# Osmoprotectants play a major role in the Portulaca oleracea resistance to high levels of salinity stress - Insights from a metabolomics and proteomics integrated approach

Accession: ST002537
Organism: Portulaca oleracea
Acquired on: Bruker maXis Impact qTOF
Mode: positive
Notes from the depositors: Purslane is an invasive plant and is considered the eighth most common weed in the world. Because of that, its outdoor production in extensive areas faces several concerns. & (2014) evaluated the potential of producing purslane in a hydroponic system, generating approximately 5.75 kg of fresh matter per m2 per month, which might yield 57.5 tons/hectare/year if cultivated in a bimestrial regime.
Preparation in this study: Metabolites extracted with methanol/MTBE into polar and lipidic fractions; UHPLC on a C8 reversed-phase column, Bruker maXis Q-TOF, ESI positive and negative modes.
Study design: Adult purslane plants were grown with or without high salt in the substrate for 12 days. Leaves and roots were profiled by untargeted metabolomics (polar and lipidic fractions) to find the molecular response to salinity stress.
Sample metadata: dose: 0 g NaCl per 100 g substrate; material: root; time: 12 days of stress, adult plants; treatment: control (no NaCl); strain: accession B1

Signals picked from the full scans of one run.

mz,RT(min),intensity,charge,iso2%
875.3,12.69,1.0e3,-,-
816.9,12.69,9.8e2,-,-
1071.3,12.69,9.0e2,-,-
381.3,12.70,1.8e3,-,-
882.7,12.70,1.1e3,-,-
777.9,12.70,9.2e2,-,-
836.6,12.70,9.1e2,-,-
727.6,12.70,8.1e2,-,-
505.9,12.73,1.2e3,-,-
362.9,12.74,1.3e3,-,-
836.3,12.74,8.4e2,-,-
904.7,12.75,9.1e2,-,-
664.5,12.75,1.1e3,-,-
297.2,12.75,9.0e2,-,-
1013.2,12.76,9.1e2,-,-
681.2,12.76,8.4e2,-,-
327.2,12.77,1.7e3,-,-
903.7,12.77,1.0e3,-,-
522.6,12.78,9.4e2,-,-
362.9,12.79,1.4e3,-,-
874.9,12.79,1.0e3,-,-
720.2,12.80,1.0e3,-,-
713.6,12.80,8.4e2,-,-
896.6,12.81,1.0e3,-,-
752.0,12.82,8.6e2,-,-
430.9,12.83,9.4e2,-,-
809.6,12.84,9.3e2,-,-
388.2,12.84,8.6e2,-,-
307.2,12.85,2.0e3,-,-
327.2,12.85,1.5e3,-,-
301.1,12.85,1.4e3,-,-
378.9,12.85,8.4e2,-,-
835.9,12.86,8.8e2,-,-
397.3,12.86,8.2e2,-,-
362.9,12.87,1.1e3,-,-
700.8,12.87,9.3e2,-,-
430.9,12.89,9.6e2,-,-
1013.2,12.89,8.2e2,-,-
307.2,12.90,1.9e3,-,-
377.3,12.90,8.5e2,-,-
461.4,12.90,1.1e3,-,-
362.9,12.91,1.2e3,-,-
759.2,12.91,1.1e3,-,-
406.3,12.91,8.4e2,-,-
339.3,12.92,1.2e3,-,-
367.1,12.92,8.3e2,-,-
294.9,12.93,2.2e3,-,-
307.2,12.94,2.1e3,-,-
867.6,12.94,1.0e3,-,-
438.4,12.94,8.8e2,-,-
836.6,12.94,8.5e2,-,-
308.2,12.94,8.5e2,-,-
491.8,12.95,1.3e3,-,-
926.2,12.95,1.0e3,-,-
486.3,12.95,9.8e2,-,-
362.9,12.95,1.0e3,-,-
722.5,12.95,9.6e2,-,-
701.6,12.97,1.5e3,-,-
868.1,12.97,9.6e2,-,-
954.7,12.97,8.4e2,-,-
533.5,12.98,9.5e2,-,-
1071.3,13.00,9.6e2,-,-
388.2,13.00,8.9e2,-,-
1013.7,13.00,8.2e2,-,-
391.3,13.00,9.1e2,-,-
299.2,13.00,9.1e2,-,-
301.1,13.01,1.5e3,-,-
789.6,13.01,1.1e3,-,-
816.9,13.01,9.0e2,-,-
549.4,13.02,1.1e3,1,-
817.3,13.02,8.8e2,-,-
839.1,13.02,8.1e2,-,-
327.2,13.03,1.5e3,-,-
430.9,13.04,1.2e3,-,-
285.0,13.06,1.7e3,-,-
751.5,13.06,9.7e2,-,-
896.6,13.06,8.6e2,-,-
507.5,13.08,1.2e3,-,-
299.2,13.08,1.0e3,-,-
1012.7,13.08,9.1e2,-,-
680.6,13.08,8.7e2,-,-
720.5,13.09,8.2e2,-,-
840.7,13.10,1.3e3,-,-
362.9,13.10,1.2e3,-,-
925.7,13.10,1.1e3,-,-
875.0,13.12,8.2e2,-,-
433.3,13.13,9.1e2,-,-
685.6,13.14,1.1e3,-,-
681.5,13.14,9.7e2,-,-
680.6,13.14,9.6e2,-,-
438.4,13.14,8.7e2,-,-
752.0,13.14,8.2e2,-,-
983.7,13.14,9.1e2,-,-
367.1,13.14,9.0e2,-,-
522.6,13.14,8.2e2,-,-
383.4,13.15,1.5e3,-,-
841.7,13.15,8.9e2,-,-
654.3,13.15,8.4e2,-,-
457.3,13.16,1.7e3,-,-
836.3,13.16,8.9e2,-,-
1129.3,13.17,8.4e2,-,-
777.9,13.18,8.9e2,-,-
723.0,13.18,8.3e2,-,-
327.2,13.19,1.6e3,-,-
308.2,13.19,8.6e2,-,-
680.6,13.19,1.2e3,-,-
533.5,13.19,9.6e2,-,-
424.9,13.20,1.2e3,-,-
781.1,13.20,9.8e2,-,-
780.6,13.20,9.0e2,-,-
388.2,13.20,8.7e2,-,-
758.5,13.21,1.0e3,-,-
861.6,13.21,9.4e2,-,-
701.6,13.22,2.2e3,-,-
313.1,13.24,8.3e2,-,-
866.7,13.26,2.0e3,-,-
327.2,13.26,1.5e3,-,-
378.9,13.26,8.7e2,-,-
362.9,13.27,1.2e3,-,-
550.6,13.27,8.4e2,-,-
664.5,13.28,1.1e3,-,-
700.8,13.28,1.0e3,-,-
751.5,13.28,8.6e2,-,-
923.0,13.29,1.1e3,-,-
642.5,13.29,8.6e2,-,-
758.2,13.29,8.4e2,-,-
867.7,13.30,1.3e3,1,-
809.6,13.30,8.8e2,-,-
301.1,13.32,1.3e3,-,-
871.7,13.33,9.9e2,-,-
930.8,13.33,9.2e2,-,-
888.7,13.34,9.9e2,-,-
406.3,13.34,9.6e2,-,-
482.4,13.34,8.2e2,-,-
954.7,13.34,1.0e3,-,-
867.7,13.35,1.5e3,-,-
1013.2,13.35,8.2e2,-,-
307.2,13.36,2.2e3,-,-
301.1,13.36,1.2e3,-,-
839.1,13.36,8.5e2,-,-
887.6,13.37,1.4e3,-,-
797.6,13.37,8.8e2,-,-
1042.7,13.37,8.5e2,-,-
297.2,13.38,1.2e3,-,-
701.6,13.39,2.4e3,-,-
339.3,13.39,1.6e3,-,-
362.9,13.39,1.2e3,-,-
324.2,13.39,1.2e3,-,-
1012.7,13.39,8.3e2,-,-
681.7,13.39,8.1e2,-,-
700.8,13.39,1.0e3,-,-
327.2,13.40,1.3e3,-,-
816.9,13.40,1.0e3,-,-
926.2,13.41,1.1e3,-,-
719.8,13.42,8.8e2,-,-
290.2,13.43,8.2e2,-,-
680.6,13.44,1.3e3,-,-
875.0,13.44,1.0e3,-,-
468.4,13.44,8.3e2,-,-
307.2,13.45,2.0e3,-,-
681.5,13.45,1.2e3,-,-
362.9,13.45,9.9e2,-,-
473.8,13.45,9.8e2,-,-
424.9,13.45,9.6e2,-,-
835.9,13.45,8.7e2,-,-
327.2,13.46,1.3e3,-,-
623.5,13.46,9.7e2,-,-
681.6,13.46,8.3e2,-,-
700.5,13.48,8.6e2,-,-
523.9,13.49,1.1e3,-,-
702.6,13.49,1.7e3,-,-
838.6,13.49,9.4e2,-,-
1522.0,13.49,8.4e2,-,-
1012.7,13.49,8.2e2,-,-
307.2,13.50,2.3e3,-,-
362.9,13.50,8.7e2,-,-
925.7,13.51,1.2e3,-,-
751.5,13.51,9.6e2,-,-
720.5,13.51,8.4e2,-,-
675.5,13.52,1.5e3,-,-
680.6,13.52,1.4e3,-,-
471.8,13.52,1.3e3,-,-
409.4,13.52,9.7e2,-,-
433.3,13.52,8.6e2,-,-
438.4,13.54,8.7e2,-,-
482.4,13.54,1.0e3,-,-
301.1,13.55,1.2e3,-,-
897.7,13.55,9.5e2,-,-
285.0,13.56,1.6e3,-,-
923.0,13.56,9.4e2,-,-
739.9,13.56,8.1e2,-,-
409.4,13.57,1.9e3,-,-
383.4,13.57,1.8e3,-,-
680.6,13.57,1.6e3,-,-
685.6,13.57,1.5e3,1,-
533.5,13.57,8.6e2,-,-
307.2,13.58,2.1e3,-,-
720.2,13.58,1.2e3,-,-
362.9,13.59,1.1e3,-,-
301.1,13.59,1.4e3,-,-
327.2,13.59,1.3e3,-,-
397.3,13.59,8.9e2,-,-
701.6,13.60,2.4e3,-,-
409.4,13.60,2.3e3,-,-
388.2,13.60,9.7e2,-,-
716.6,13.60,9.4e2,-,-
797.9,13.60,8.2e2,-,-
700.5,13.61,8.5e2,-,-
739.5,13.62,1.4e3,-,-
299.2,13.62,1.0e3,-,-
308.2,13.62,8.5e2,-,-
362.9,13.63,1.0e3,-,-
897.7,13.64,9.5e2,1,-
406.3,13.64,8.6e2,-,-
327.2,13.65,1.3e3,-,-
839.1,13.65,1.3e3,-,-
680.5,13.65,1.1e3,-,-
923.0,13.65,9.2e2,-,-
913.7,13.67,2.5e3,1,-
676.5,13.67,1.8e3,-,-
809.6,13.67,9.8e2,-,-
372.3,13.68,1.4e3,-,-
680.6,13.69,1.7e3,1,-
984.2,13.69,9.8e2,-,-
751.5,13.69,9.7e2,-,-
894.3,13.69,9.2e2,-,-
722.5,13.69,8.1e2,-,-
781.1,13.70,8.7e2,-,-
471.8,13.71,1.1e3,-,-
897.1,13.71,1.1e3,-,-
677.5,13.71,1.0e3,-,-
659.6,13.72,2.3e3,1,-
294.9,13.72,2.0e3,-,-
699.6,13.73,9.9e2,-,-
896.6,13.73,9.6e2,-,-
701.6,13.74,1.9e3,-,-
362.9,13.74,9.8e2,-,-
301.1,13.74,9.5e2,-,-
955.2,13.74,8.3e2,-,-
327.2,13.75,1.4e3,-,-
977.8,13.75,1.1e3,-,-
956.9,13.76,1.1e3,-,-
855.6,13.76,8.8e2,-,-
310.9,13.78,1.5e3,-,-
383.4,13.78,1.4e3,-,-
797.6,13.78,9.6e2,-,-
992.8,13.79,2.1e3,-,-
301.1,13.79,1.4e3,-,-
297.2,13.79,9.1e2,-,-
299.2,13.79,8.7e2,-,-
290.2,13.79,8.2e2,-,-
1013.8,13.79,8.2e2,-,-
294.9,13.80,2.2e3,-,-
701.6,13.80,2.0e3,-,-
362.9,13.80,9.0e2,-,-
433.3,13.81,1.0e3,-,-
839.1,13.81,9.3e2,-,-
327.1,13.81,9.2e2,-,-
993.8,13.82,1.5e3,-,-
523.9,13.82,8.9e2,-,-
954.7,13.83,9.2e2,-,-
526.4,13.83,8.9e2,-,-
923.0,13.84,1.1e3,-,-
680.6,13.84,8.4e2,-,-
458.3,13.86,8.9e2,-,-
430.9,13.87,1.2e3,-,-
855.6,13.87,9.1e2,-,-
388.2,13.87,8.6e2,-,-
759.2,13.88,1.1e3,-,-
700.8,13.88,1.1e3,-,-
461.4,13.88,1.1e3,-,-
307.2,13.90,2.4e3,-,-
327.2,13.90,1.6e3,-,-
896.6,13.90,1.1e3,-,-
362.9,13.92,1.4e3,-,-
751.5,13.92,9.0e2,-,-
897.1,13.92,8.9e2,-,-
925.7,13.92,8.8e2,-,-
1013.2,13.92,8.3e2,-,-
369.4,13.93,9.7e2,-,-
810.1,13.93,8.4e2,-,-
285.0,13.94,1.4e3,-,-
339.3,13.94,1.3e3,-,-
327.1,13.94,1.2e3,-,-
816.9,13.94,1.0e3,-,-
363.3,13.94,8.4e2,-,-
867.6,13.94,9.2e2,-,-
868.1,13.94,8.6e2,-,-
307.2,13.95,2.2e3,-,-
654.6,13.95,1.3e3,-,-
550.6,13.95,9.8e2,-,-
797.6,13.95,9.6e2,-,-
388.2,13.95,8.6e2,-,-
522.6,13.95,8.5e2,-,-
778.2,13.96,1.2e3,-,-
424.9,13.96,9.9e2,-,-
778.6,13.97,9.2e2,-,-
473.8,13.97,8.5e2,-,-
409.4,13.97,8.3e2,-,-
723.0,13.97,8.2e2,-,-
680.6,13.98,1.0e3,-,-
654.6,13.99,1.6e3,-,-
471.8,13.99,9.2e2,-,-
777.9,13.99,8.2e2,-,-
327.2,13.99,1.5e3,-,-
470.3,14.01,1.5e3,-,-
675.5,14.02,1.4e3,-,-
680.6,14.02,9.1e2,-,-
722.5,14.02,8.5e2,-,-
308.2,14.02,8.4e2,-,-
875.0,14.02,8.2e2,-,-
654.6,14.03,1.4e3,1,-
926.2,14.03,1.0e3,-,-
457.3,14.04,2.1e3,1,-
720.2,14.04,8.1e2,-,-
307.2,14.04,2.3e3,-,-
812.7,14.04,1.0e3,-,-
839.1,14.04,9.2e2,-,-
781.1,14.05,9.2e2,-,-
293.2,14.06,1.5e3,-,-
306.9,14.06,1.1e3,-,-
498.5,14.06,1.1e3,-,-
813.7,14.06,9.0e2,-,-
409.4,14.06,8.6e2,-,-
301.1,14.07,1.3e3,-,-
362.9,14.07,1.2e3,-,-
957.9,14.08,9.1e2,-,-
751.5,14.08,8.6e2,-,-
430.9,14.09,9.0e2,-,-
836.6,14.09,9.8e2,-,-
482.4,14.09,9.0e2,-,-
327.2,14.10,1.4e3,-,-
473.8,14.10,9.6e2,-,-
983.7,14.10,9.4e2,-,-
362.9,14.11,1.0e3,-,-
294.9,14.12,2.3e3,-,-
894.3,14.12,9.6e2,-,-
758.2,14.13,8.3e2,-,-
430.9,14.13,8.2e2,-,-
701.6,14.14,1.0e3,-,-
984.2,14.14,9.6e2,-,-
797.2,14.14,1.0e3,-,-
809.6,14.14,9.8e2,-,-
797.6,14.14,9.6e2,-,-
406.3,14.15,8.7e2,-,-
438.4,14.16,8.7e2,-,-
863.6,14.17,1.9e3,-,-
301.1,14.17,1.4e3,-,-
1012.7,14.17,8.4e2,-,-
285.0,14.18,1.8e3,-,-
378.9,14.18,1.1e3,-,-
868.7,14.18,1.0e3,-,-
847.7,14.19,1.0e3,-,-
301.1,14.19,1.2e3,-,-
383.3,14.19,9.4e2,-,-
842.7,14.20,2.4e3,-,-
868.1,14.20,1.1e3,-,-
875.3,14.20,8.9e2,-,-
409.4,14.22,1.3e3,-,-
843.7,14.23,1.7e3,-,-
293.2,14.23,1.2e3,-,-
864.7,14.24,1.4e3,-,-
727.6,14.24,1.2e3,-,-
732.7,14.24,1.1e3,-,-
781.1,14.24,9.2e2,-,-
723.0,14.24,8.7e2,-,-
868.7,14.25,2.1e3,-,-
327.2,14.25,1.5e3,-,-
301.1,14.25,1.4e3,-,-
362.9,14.25,1.3e3,-,-
306.9,14.25,1.1e3,-,-
720.2,14.25,8.5e2,-,-
681.5,14.26,1.4e3,-,-
897.1,14.27,9.6e2,-,-
700.5,14.27,8.2e2,-,-
726.7,14.28,2.1e3,-,-
424.9,14.28,1.0e3,-,-
984.2,14.28,8.1e2,-,-
778.2,14.29,8.7e2,-,-
731.6,14.29,1.9e3,-,-
748.6,14.29,1.3e3,1,-
700.8,14.29,9.9e2,-,-
353.3,14.29,9.6e2,-,-
505.9,14.30,1.1e3,-,-
874.9,14.30,8.7e2,-,-
1071.3,14.31,8.9e2,-,-
1042.2,14.32,8.1e2,-,-
747.6,14.33,2.3e3,1,-
362.9,14.33,1.3e3,-,-
727.7,14.33,1.3e3,-,-
430.9,14.33,9.0e2,-,-
369.3,14.33,9.6e2,-,-
486.3,14.33,8.6e2,-,-
739.9,14.33,8.4e2,-,-
836.3,14.34,9.6e2,-,-
409.4,14.34,9.2e2,-,-
758.2,14.34,8.4e2,-,-
307.2,14.36,2.3e3,-,-
367.1,14.36,1.2e3,-,-
522.6,14.37,9.6e2,-,-
